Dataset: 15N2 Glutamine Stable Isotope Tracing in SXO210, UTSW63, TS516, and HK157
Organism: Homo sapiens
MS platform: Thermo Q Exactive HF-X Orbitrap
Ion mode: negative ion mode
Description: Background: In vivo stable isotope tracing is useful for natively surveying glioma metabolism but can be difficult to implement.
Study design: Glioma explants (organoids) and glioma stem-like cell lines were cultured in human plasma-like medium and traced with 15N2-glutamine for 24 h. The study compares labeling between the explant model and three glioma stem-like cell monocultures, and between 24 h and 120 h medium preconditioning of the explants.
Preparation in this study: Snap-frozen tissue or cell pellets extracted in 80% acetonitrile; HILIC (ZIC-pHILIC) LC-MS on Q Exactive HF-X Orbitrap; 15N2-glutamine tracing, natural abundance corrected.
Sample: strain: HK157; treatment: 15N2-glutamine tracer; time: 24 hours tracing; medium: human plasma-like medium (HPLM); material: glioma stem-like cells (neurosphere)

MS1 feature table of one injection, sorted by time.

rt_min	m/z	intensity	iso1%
15.47	74.025	9.2e4	-
15.47	113.035	5.6e4	-
15.47	124.051	5.4e4	-
15.47	383.934	4.5e4	-
15.47	93.018	4.5e4	-
15.47	121.040	3.9e4	-
15.49	168.976	3.2e5	-
15.49	168.996	2.5e5	-
15.49	224.849	1.9e5	-
15.49	156.990	1.7e5	-
15.49	86.025	1.4e5	-
15.49	94.998	1.3e5	-
15.49	263.035	1.2e5	-
15.49	167.020	1.1e5	-
15.49	99.020	8.4e4	-
15.49	300.890	6.3e4	-
15.49	148.051	6.2e4	-
15.49	178.030	5.3e4	-
15.49	77.588	5.2e4	-
15.49	85.029	4.5e4	-
15.49	88.048	3.9e4	-
15.49	107.036	3.9e4	-
15.49	126.031	3.8e4	-
15.49	110.024	3.7e4	-
15.51	96.969	3.6e5	-
15.51	88.040	8.3e4	-
15.51	256.236	8.2e4	-
15.51	96.985	5.6e4	-
15.51	155.004	5.4e4	-
15.51	96.960	5.3e4	-
15.51	134.973	4.7e4	-
15.53	194.905	2.9e5	-
15.53	91.030	2.2e5	-
15.53	168.997	2.0e5	-
15.53	107.025	1.0e5	-
15.53	96.009	9.9e4	-
15.53	184.961	8.9e4	-
15.53	223.037	8.1e4	-
15.53	138.941	8.1e4	-
15.53	125.035	7.3e4	-
15.53	343.994	6.7e4	-
15.53	149.009	5.8e4	-
15.53	136.991	5.8e4	-
15.53	220.887	5.2e4	-
15.53	134.047	4.9e4	-
15.55	106.041	7.4e5	-
15.55	115.076	3.8e5	-
15.55	95.980	2.8e5	-
15.55	128.035	2.0e5	-
15.55	329.030	1.7e5	-
15.55	157.123	1.4e5	-
15.55	94.982	1.3e5	-
15.55	124.999	1.2e5	-
15.55	82.030	1.2e5	-
15.55	314.886	1.2e5	-
15.55	94.963	1.1e5	-
15.55	132.056	1.1e5	-
15.55	134.036	9.8e4	-
15.55	208.934	9.7e4	-
15.55	111.020	9.1e4	-
15.55	112.999	9.1e4	-
15.55	299.002	9.0e4	-
15.55	122.967	8.9e4	-
15.55	97.041	8.8e4	-
15.55	144.975	8.7e4	-
15.55	116.959	8.6e4	-
15.55	204.913	8.4e4	-
15.55	120.038	8.3e4	-
15.55	254.919	7.5e4	-
15.55	176.983	7.5e4	-
15.55	108.020	6.4e4	-
15.55	105.045	5.5e4	-
15.55	71.014	3.6e4	-
